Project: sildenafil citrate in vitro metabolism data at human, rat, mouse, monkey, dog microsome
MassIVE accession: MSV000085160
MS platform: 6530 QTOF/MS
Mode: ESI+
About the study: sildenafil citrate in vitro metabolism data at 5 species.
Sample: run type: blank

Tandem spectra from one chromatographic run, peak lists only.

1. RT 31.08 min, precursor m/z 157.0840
peakList = [(101.0207,55),(108.9643,20),(111.9352,27),(120.9577,100),(138.9918,20)]

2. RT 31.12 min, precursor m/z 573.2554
peakList = [(124.0748,2),(141.9122,2),(152.0469,1),(214.8910,1),(271.1162,3),(272.1225,1),(330.3359,1),(343.1392,36),(344.1354,7),(358.8981,2),(376.8333,1),(412.1567,1),(423.3247,1),(436.8186,2),(445.2986,1),(455.3265,2),(457.8412,2),(485.2050,4),(491.8185,1),(501.2318,12),(502.2339,3),(573.2560,100)]

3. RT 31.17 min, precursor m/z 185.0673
peakList = [(100.9565,100),(101.0826,5),(102.0153,16),(102.0543,6),(102.9468,31),(104.9585,13),(122.9557,15),(128.9600,10),(140.9316,17),(141.0980,4),(142.0635,12),(145.9290,15),(155.2037,4),(166.9344,11),(167.2096,6),(172.9059,4),(177.2209,4)]

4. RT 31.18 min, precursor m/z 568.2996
peakList = [(100.0479,100),(101.0694,23),(117.0551,7),(137.0524,8),(181.0535,11),(288.9151,10),(354.1287,11),(358.8588,11),(360.8609,10),(362.2093,8),(363.4026,8),(363.8488,25),(364.8308,9),(372.8896,15),(386.8713,9),(389.1740,16),(390.8358,8),(406.1620,11),(408.8574,19),(416.8282,8),(431.7809,14),(472.8118,8)]

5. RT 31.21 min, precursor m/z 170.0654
peakList = [(102.1363,9),(102.9019,8),(102.9601,100),(104.9716,66),(105.0266,17),(110.9776,11),(124.9040,46),(129.9583,18),(151.9222,9),(157.1055,22)]

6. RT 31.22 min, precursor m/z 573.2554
peakList = [(116.8767,2),(124.0526,3),(155.0164,2),(217.0399,1),(253.1066,2),(271.1210,3),(289.1238,1),(313.3677,3),(335.8856,2),(336.2502,1),(343.1371,42),(344.1371,5),(392.8507,2),(415.8480,2),(424.3366,2),(440.8015,2),(453.8179,2),(456.8047,3),(485.1859,1),(501.2356,15),(502.2306,6),(573.2515,100)]

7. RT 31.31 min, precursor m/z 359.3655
peakList = [(100.0761,3),(102.0902,14),(104.1078,5),(146.1176,100),(147.1196,7),(192.9348,2),(198.9543,4),(203.8846,2),(208.9275,2),(212.2362,8),(222.8851,2),(238.9079,2),(249.8998,3),(270.2805,17),(271.2837,4)]

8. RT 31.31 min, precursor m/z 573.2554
peakList = [(123.0385,2),(130.0298,1),(164.0534,1),(203.0724,2),(253.1025,2),(270.2785,2),(271.1201,6),(272.1211,1),(282.0033,1),(325.1303,2),(343.1389,34),(344.1446,8),(372.8071,2),(380.3443,2),(391.8191,1),(403.8204,1),(414.1888,2),(501.2290,18),(502.2368,6),(503.2271,1),(504.2534,2),(573.2550,100)]

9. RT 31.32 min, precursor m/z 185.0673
peakList = [(100.9552,100),(101.9517,18),(102.9497,19),(103.0052,27),(105.0151,7),(109.0626,6),(119.0900,4),(120.9109,11),(121.1320,4),(122.9678,4),(123.9269,10),(124.0556,17),(124.1113,4),(135.9047,2),(138.9521,15),(143.1178,2),(144.9313,17),(151.9760,25),(158.0923,11)]

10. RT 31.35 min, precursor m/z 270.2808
peakList = [(102.0918,22),(106.9700,9),(108.9620,68),(109.9661,29),(110.9592,27),(112.9670,90),(114.9703,14),(117.9473,9),(120.9550,100),(122.9562,25),(126.9517,14),(128.9369,14),(128.9591,10),(131.9597,15),(138.9670,16),(140.9576,18),(146.9170,10),(150.9672,11),(151.0086,10),(156.9556,34),(158.1053,9),(160.9221,12)]

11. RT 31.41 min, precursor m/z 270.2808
peakList = [(102.0885,9),(108.9631,100),(109.9633,37),(110.9594,47),(112.9670,62),(120.9533,99),(121.9480,10),(122.9651,16),(128.9465,12),(133.9526,10),(134.9659,26),(138.9650,17),(140.9131,17),(140.9578,27),(143.9360,12),(156.9564,31),(166.8935,17),(172.0425,9),(187.9106,13),(212.2389,17),(216.8831,16),(256.2599,10)]

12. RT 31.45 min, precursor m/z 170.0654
peakList = [(100.9603,10),(102.9474,100),(108.0063,9),(126.9067,11),(129.0857,14),(129.9632,54),(140.9305,16),(142.9325,67),(149.9575,15)]

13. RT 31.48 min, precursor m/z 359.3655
peakList = [(102.0928,19),(104.1071,4),(130.9569,2),(146.1178,100),(147.1203,9),(154.9557,3),(198.9382,2),(212.2404,6),(213.2419,2),(214.2464,2),(270.2815,21),(271.2841,4)]

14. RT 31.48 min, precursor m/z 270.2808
peakList = [(102.0891,19),(102.9598,26),(104.9577,16),(108.9632,97),(109.9690,33),(110.9608,27),(111.9908,14),(112.9649,100),(120.9518,95),(121.9441,16),(122.9467,19),(123.0970,14),(126.9761,19),(128.9506,42),(130.9597,14),(138.9635,64),(140.9124,24),(140.9525,22),(145.9659,14),(156.9623,18),(191.0909,15),(212.2344,20)]

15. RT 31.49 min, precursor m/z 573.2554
peakList = [(114.9787,2),(253.1183,2),(270.9370,2),(271.1184,2),(279.9055,2),(331.9027,1),(343.1376,34),(344.1429,3),(374.8857,1),(398.3341,2),(410.7967,1),(413.4697,2),(418.3069,1),(419.3227,2),(419.8161,1),(428.7806,1),(457.7976,2),(469.8179,2),(485.2021,3),(501.2321,13),(502.2410,4),(573.2550,100)]

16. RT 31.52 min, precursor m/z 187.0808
peakList = [(100.9575,100),(101.0192,27),(102.9576,38),(103.9607,8),(104.9496,26),(106.9027,13),(108.9583,11),(111.0844,5),(120.9503,26),(124.9327,69),(127.9360,27),(142.9301,82),(143.0803,5),(146.9189,6),(151.1393,5),(167.0459,7)]

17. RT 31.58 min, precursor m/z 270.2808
peakList = [(100.9534,10),(102.0916,26),(108.9644,50),(109.9650,25),(110.9612,25),(112.9671,100),(114.9649,12),(115.0217,8),(120.9543,91),(122.9546,18),(124.9596,9),(128.9511,13),(132.9203,11),(134.8749,8),(135.9305,9),(138.9622,20),(140.9127,16),(151.9139,9),(156.9583,29),(182.9221,9),(212.2373,17),(213.2327,20)]

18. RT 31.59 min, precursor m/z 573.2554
peakList = [(108.9598,2),(172.0275,1),(181.0708,2),(210.0909,2),(270.2774,2),(271.1136,9),(272.1193,2),(325.1259,2),(340.9160,2),(343.1407,30),(344.1419,4),(376.8549,1),(399.3477,2),(406.2613,2),(418.8426,2),(426.9069,2),(430.8506,2),(457.2077,3),(485.2046,2),(501.2352,15),(502.2398,3),(573.2556,100)]

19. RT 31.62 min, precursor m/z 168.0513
peakList = [(100.9525,31),(102.9528,100),(121.9462,50),(124.9316,30),(126.9328,63),(130.9595,73),(151.1491,16)]

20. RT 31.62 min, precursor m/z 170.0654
peakList = [(102.9593,50),(120.9537,100),(123.9318,10),(126.9774,8),(131.0147,25),(132.9127,80),(135.0721,9),(142.0669,16),(144.9533,33),(156.1894,10)]

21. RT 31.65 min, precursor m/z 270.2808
peakList = [(100.0233,13),(104.9563,32),(108.9610,77),(109.9653,41),(110.9603,43),(112.9670,100),(120.9531,99),(121.9528,28),(122.9618,33),(128.9390,14),(130.9546,32),(138.9621,85),(142.9362,19),(143.9373,21),(144.9412,27),(149.9153,19),(164.9326,18),(166.8975,14),(186.0680,17),(193.8710,16),(224.8908,30),(234.8453,13)]

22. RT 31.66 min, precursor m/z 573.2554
peakList = [(170.0352,2),(201.0602,2),(255.1078,2),(261.1163,1),(271.1158,5),(321.8687,2),(325.1228,2),(343.1375,32),(344.1389,6),(363.7564,2),(366.8556,1),(382.7970,2),(413.1795,2),(418.3622,2),(436.8206,1),(454.7704,2),(456.7975,2),(459.8580,2),(486.1970,2),(501.2325,11),(502.2418,4),(573.2549,100)]

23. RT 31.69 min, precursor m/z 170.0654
peakList = [(100.9484,35),(101.0187,7),(103.9384,12),(116.9717,100),(117.1018,8),(120.9500,48),(152.9937,6),(156.0759,15),(156.0988,11),(165.9450,8),(166.0114,6)]

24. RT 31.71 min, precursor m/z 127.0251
peakList = [(103.0539,84),(109.1847,12),(110.4032,11),(122.9683,100)]

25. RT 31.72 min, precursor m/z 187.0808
peakList = [(100.9554,100),(100.9847,13),(101.9605,33),(102.0222,25),(102.0884,46),(102.9484,67),(103.0650,5),(104.9035,14),(108.9603,33),(116.9770,11),(117.8711,5),(119.9454,61),(122.9314,15),(124.9258,16),(126.9341,18),(130.9514,11),(142.9294,11),(142.9986,8),(143.9278,17),(175.0255,5)]

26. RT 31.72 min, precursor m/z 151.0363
peakList = [(100.9570,100),(101.9450,17),(102.9496,22),(107.0154,98),(146.9380,11)]

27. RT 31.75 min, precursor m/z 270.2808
peakList = [(101.9408,9),(104.9615,11),(108.9609,70),(110.9621,27),(112.0022,12),(112.9678,71),(113.0560,10),(119.9249,14),(120.9543,100),(122.9532,31),(124.9569,9),(125.0798,11),(128.9589,15),(130.9561,11),(131.9516,17),(138.9260,9),(138.9635,30),(139.9159,11),(140.9592,16),(156.9571,11),(165.9860,14),(202.9047,16)]

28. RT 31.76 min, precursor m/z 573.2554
peakList = [(214.9102,2),(253.1073,2),(255.1130,2),(270.9303,2),(271.1190,7),(272.1281,1),(296.0405,1),(310.9204,2),(336.0678,2),(343.1408,18),(344.1392,4),(345.1386,2),(364.8474,1),(367.8091,1),(406.8795,2),(416.8628,2),(461.8334,2),(476.8446,1),(485.2038,2),(501.2314,12),(502.2350,7),(573.2567,100)]

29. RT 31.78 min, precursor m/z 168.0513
peakList = [(102.9553,21),(103.0136,33),(104.8895,13),(104.9488,100),(108.9218,77),(108.9630,57),(109.0939,11),(122.9260,12),(132.0112,11),(146.9240,12),(162.9239,22)]

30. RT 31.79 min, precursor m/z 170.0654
peakList = [(100.9649,100),(104.9748,20),(120.9504,42),(133.1164,12),(133.9315,13),(142.1681,9),(147.8959,9),(154.0506,9),(162.8166,8)]

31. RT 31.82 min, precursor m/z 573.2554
peakList = [(214.9214,1),(217.0730,1),(222.9404,2),(230.9102,2),(271.1136,2),(325.1270,2),(343.1383,31),(344.1422,7),(345.1420,3),(347.8206,2),(371.2640,2),(383.2818,2),(391.4496,2),(404.7373,2),(418.8159,2),(423.2895,1),(444.8257,2),(452.7972,3),(487.8589,1),(501.2262,21),(502.2369,5),(573.2547,100)]

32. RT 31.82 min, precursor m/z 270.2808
peakList = [(104.9591,23),(108.9618,82),(109.9638,23),(110.9581,56),(112.9684,100),(113.9701,16),(120.9534,82),(122.9542,27),(124.9573,28),(128.9489,25),(130.9566,22),(131.9538,13),(138.9617,29),(139.9165,13),(140.9129,15),(140.9572,18),(151.0753,12),(152.9499,14),(154.9525,11),(156.9577,50),(206.9520,11),(210.9093,11)]

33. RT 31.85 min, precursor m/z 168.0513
peakList = [(100.9626,62),(102.9608,31),(104.8744,9),(104.9732,100),(126.9329,40),(128.9567,22),(136.8870,12),(160.0245,53)]

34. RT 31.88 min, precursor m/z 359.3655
peakList = [(100.0797,2),(102.0924,16),(103.0928,2),(104.1071,5),(146.1177,100),(147.1211,7),(186.9228,2),(198.9439,3),(204.9258,2),(212.2367,9),(270.2791,18),(271.2799,6)]

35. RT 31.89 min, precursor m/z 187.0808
peakList = [(100.9549,100),(101.0055,4),(101.0746,4),(102.0951,13),(102.9600,34),(103.9957,3),(110.9674,18),(121.9530,25),(126.9410,22),(141.1158,4),(144.9238,37),(184.8684,4)]

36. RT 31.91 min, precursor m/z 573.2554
peakList = [(201.0440,1),(271.1164,5),(287.1276,2),(325.1233,1),(343.1379,21),(344.1442,4),(351.3193,1),(355.9097,1),(360.8474,1),(405.8474,2),(424.0914,2),(426.7620,1),(442.8040,1),(446.8736,1),(454.9813,1),(456.8004,2),(486.2125,1),(501.2340,15),(502.2354,3),(559.7659,1),(563.1382,1),(573.2574,100)]

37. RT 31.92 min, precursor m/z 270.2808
peakList = [(102.0978,24),(104.9595,17),(108.9637,77),(109.0441,14),(109.9639,40),(110.9599,31),(112.9668,100),(113.9576,15),(116.9802,10),(120.9542,62),(122.9688,29),(128.9493,23),(130.9590,9),(132.9619,15),(134.9593,15),(138.9648,46),(139.9219,18),(140.9116,10),(140.9627,18),(145.0553,16),(156.9559,22),(228.8901,10)]

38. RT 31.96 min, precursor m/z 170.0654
peakList = [(102.9418,84),(109.0122,77),(112.0350,100),(122.9495,48),(124.9739,53),(129.8703,14),(151.8483,13),(152.9015,9)]

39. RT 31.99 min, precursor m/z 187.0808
peakList = [(100.9556,100),(101.0760,5),(101.9579,25),(102.9483,13),(103.0064,3),(103.9554,12),(104.1286,3),(104.9478,24),(105.9552,9),(106.9655,11),(109.9653,7),(122.9609,20),(124.9609,17),(128.9680,6),(148.9188,19),(148.9558,3),(152.9259,23),(174.1602,3)]

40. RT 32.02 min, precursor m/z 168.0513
peakList = [(100.9481,100),(102.9548,56),(102.9998,11),(108.9663,21),(121.0163,38),(127.0027,12),(129.9132,9),(132.8656,9),(158.9631,9),(161.1499,9),(164.9887,22)]

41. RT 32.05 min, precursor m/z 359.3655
peakList = [(102.0917,23),(146.1174,100),(147.1221,9),(190.8937,2),(198.9458,3),(212.2391,7),(214.2545,2),(240.9069,2),(270.2800,15),(271.2808,9)]

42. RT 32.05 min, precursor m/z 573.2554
peakList = [(102.0891,2),(185.0787,2),(228.0179,2),(271.1177,3),(284.9937,2),(318.8581,2),(325.1232,3),(343.1385,28),(343.4093,2),(344.1388,4),(386.8754,1),(416.4691,2),(417.8865,2),(447.8409,2),(456.8007,2),(457.2086,3),(466.8495,2),(485.2022,2),(486.1934,2),(501.2331,17),(502.2332,5),(573.2562,100)]

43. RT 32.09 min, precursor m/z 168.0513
peakList = [(101.0228,7),(107.9965,4),(120.0820,100),(120.1327,11),(123.9311,19),(128.9543,11),(129.9655,5),(140.9332,5),(144.0375,4),(149.1243,4)]

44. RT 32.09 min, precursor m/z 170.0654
peakList = [(100.9589,100),(102.0294,48),(102.9580,8),(104.9551,47),(105.9661,24),(115.0464,18),(120.9467,17),(128.0472,6),(132.8492,13),(144.9368,13)]

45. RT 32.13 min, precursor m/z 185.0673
peakList = [(100.0943,11),(100.9583,100),(101.9043,7),(101.9572,59),(102.9463,63),(104.9297,36),(120.9692,38),(124.9316,41),(126.1399,10),(130.9240,8),(130.9611,18),(139.0208,7),(140.9284,35),(142.9885,15),(148.9305,30),(172.1295,12)]

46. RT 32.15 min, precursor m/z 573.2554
peakList = [(110.0294,2),(115.9624,1),(136.0758,2),(191.0546,1),(223.9400,2),(271.1161,3),(272.1121,2),(315.8890,2),(325.1255,2),(327.8488,1),(337.9084,2),(343.1396,25),(344.1420,7),(347.9013,1),(400.1180,1),(441.8350,2),(448.2579,2),(457.1948,1),(490.8355,2),(501.2333,13),(502.2324,4),(573.2565,100)]

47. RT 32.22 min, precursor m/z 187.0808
peakList = [(100.9551,100),(105.0695,23),(107.0784,7),(111.0373,7),(121.0854,11),(127.0568,7),(142.9388,36),(144.9289,71),(151.0683,7),(174.8848,12),(180.8983,13),(181.9038,15)]

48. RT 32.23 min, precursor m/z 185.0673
peakList = [(100.9569,100),(101.0224,3),(101.0747,3),(101.9568,23),(102.9583,22),(103.0350,18),(104.9276,8),(109.9355,22),(113.9422,3),(123.9319,9),(124.9304,11),(128.9238,14),(134.9591,9),(150.1699,3),(157.1172,3)]

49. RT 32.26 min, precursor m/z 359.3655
peakList = [(100.0773,4),(101.0243,2),(102.0916,18),(104.1104,4),(124.9461,2),(146.1172,100),(147.1182,9),(152.9523,3),(170.9486,4),(181.9214,3),(193.9032,2),(198.9469,3),(212.2371,10),(213.2455,2),(221.8997,2),(230.8998,2),(238.9029,3),(270.2782,24),(271.2790,11)]

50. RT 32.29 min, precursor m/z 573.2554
peakList = [(155.0675,2),(270.9427,2),(271.1119,5),(288.9279,2),(294.8929,2),(312.1788,2),(325.1252,2),(330.9153,2),(335.3607,2),(343.1371,28),(344.1391,7),(345.1391,1),(355.8953,2),(402.8572,3),(425.9814,2),(430.8409,2),(439.4340,2),(440.8735,2),(452.7621,2),(501.2310,14),(502.2335,4),(573.2522,100)]

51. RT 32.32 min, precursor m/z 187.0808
peakList = [(100.9537,100),(102.9633,53),(104.9535,27),(108.9628,22),(112.9630,21),(115.0338,91),(118.0590,24),(127.0342,6),(128.9557,42),(132.0753,8),(140.9335,20),(142.9330,24),(144.9278,35),(144.9657,8),(146.9173,17),(171.9790,7)]

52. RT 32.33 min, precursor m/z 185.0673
peakList = [(100.9541,100),(101.0168,37),(101.9450,33),(102.9324,37),(103.9553,39),(104.9482,33),(106.9628,33),(112.9666,57),(117.0332,54),(120.9544,20),(122.8975,8),(127.0583,15),(128.9635,30),(129.1368,7),(130.1560,32),(139.1663,14),(140.9310,29),(142.9324,61),(144.9290,23),(154.8773,20),(156.0571,7),(169.9762,8)]

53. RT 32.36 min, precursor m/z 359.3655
peakList = [(102.0911,18),(104.1094,5),(146.1174,100),(147.1218,7),(166.9242,2),(179.9329,3),(184.9303,3),(193.8774,3),(212.2388,11),(233.8942,2),(238.8844,2),(270.2815,24),(271.2856,6)]

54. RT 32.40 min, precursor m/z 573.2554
peakList = [(117.9628,2),(198.9294,1),(227.0934,1),(253.1113,3),(270.2754,1),(271.1161,3),(316.3539,1),(343.1400,34),(344.1418,6),(371.8396,2),(392.8212,3),(413.1774,2),(416.2464,2),(417.7800,3),(427.7818,1),(438.2866,2),(440.3107,2),(456.7707,1),(485.2133,1),(501.2336,14),(502.2417,3),(573.2527,100)]

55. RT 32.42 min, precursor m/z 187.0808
peakList = [(100.9549,100),(101.0004,5),(102.9558,34),(106.9725,15),(108.0598,37),(111.9168,14),(120.9598,38),(123.0180,8),(125.0646,37),(126.9320,18),(131.0838,5),(132.9501,24),(134.9609,14),(140.9276,15),(143.9375,15),(144.9291,24),(160.9215,38),(165.8306,9),(182.8711,8)]

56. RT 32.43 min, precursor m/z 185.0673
peakList = [(100.9574,100),(101.9577,22),(106.9828,29),(111.9556,13),(121.9359,5),(124.9623,17),(125.9401,31),(126.9407,14),(130.9572,13),(132.9496,5),(157.1681,4)]

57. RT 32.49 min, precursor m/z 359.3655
peakList = [(100.0756,3),(102.0897,15),(104.1095,6),(146.1174,100),(147.1185,14),(156.9554,4),(170.9353,4),(178.9484,4),(192.9182,3),(198.9301,2),(204.9072,3),(212.2386,11),(219.9019,5),(224.8933,4),(224.9363,3),(225.8932,3),(234.9338,3),(242.9320,3),(243.9072,3),(248.8941,3),(252.8570,2),(270.2784,21)]

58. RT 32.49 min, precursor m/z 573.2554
peakList = [(185.0349,2),(226.1090,2),(253.1037,2),(271.1139,2),(289.8365,2),(343.1389,31),(344.1394,4),(344.7778,2),(352.8651,2),(386.8274,2),(402.8578,2),(405.7591,2),(425.3175,2),(430.8408,2),(431.9957,2),(432.8260,2),(433.1339,2),(437.8211,2),(485.1989,2),(501.2336,17),(502.2384,3),(573.2545,100)]

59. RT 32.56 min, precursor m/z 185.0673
peakList = [(100.9563,100),(101.9703,13),(102.0966,9),(104.9241,28),(106.0157,6),(106.9496,20),(107.9821,24),(110.9567,50),(120.9539,16),(122.9470,46),(122.9793,46),(123.9327,7),(126.9613,4),(127.0599,4),(130.8999,44),(136.9367,10),(154.0606,28),(163.9453,4)]

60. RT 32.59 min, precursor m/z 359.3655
peakList = [(102.0917,21),(104.1059,3),(146.1174,100),(147.1177,7),(155.9680,4),(178.9483,2),(180.9307,3),(182.8943,2),(192.9389,3),(194.9359,2),(198.9380,5),(200.9365,2),(212.2374,12),(213.8940,2),(225.8979,2),(238.9256,3),(270.2778,18),(271.2864,6)]

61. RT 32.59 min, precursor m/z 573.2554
peakList = [(101.0452,2),(214.9092,2),(271.1169,2),(272.1716,1),(273.9541,2),(289.1273,3),(325.1220,3),(342.8090,2),(343.1376,33),(343.9202,1),(344.1447,3),(399.8458,2),(406.8138,2),(410.7925,1),(429.9016,2),(430.2243,1),(435.8547,2),(440.8559,1),(501.2335,15),(502.2464,7),(564.4827,2),(573.2541,100)]

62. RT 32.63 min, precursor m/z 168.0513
peakList = [(100.9648,62),(102.9521,68),(105.9489,10),(108.9572,100),(113.0369,23),(120.9740,26),(126.0976,10),(139.1384,11)]

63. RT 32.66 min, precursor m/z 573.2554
peakList = [(164.8630,2),(253.1100,3),(271.1180,8),(325.1356,2),(341.8430,2),(343.1404,30),(344.1402,3),(345.1490,1),(348.9142,1),(384.9744,2),(389.8936,2),(394.8117,2),(408.7290,1),(409.7650,1),(410.8492,1),(413.8743,2),(435.2416,2),(456.8175,2),(486.1848,2),(501.2363,12),(502.2278,6),(573.2546,100)]
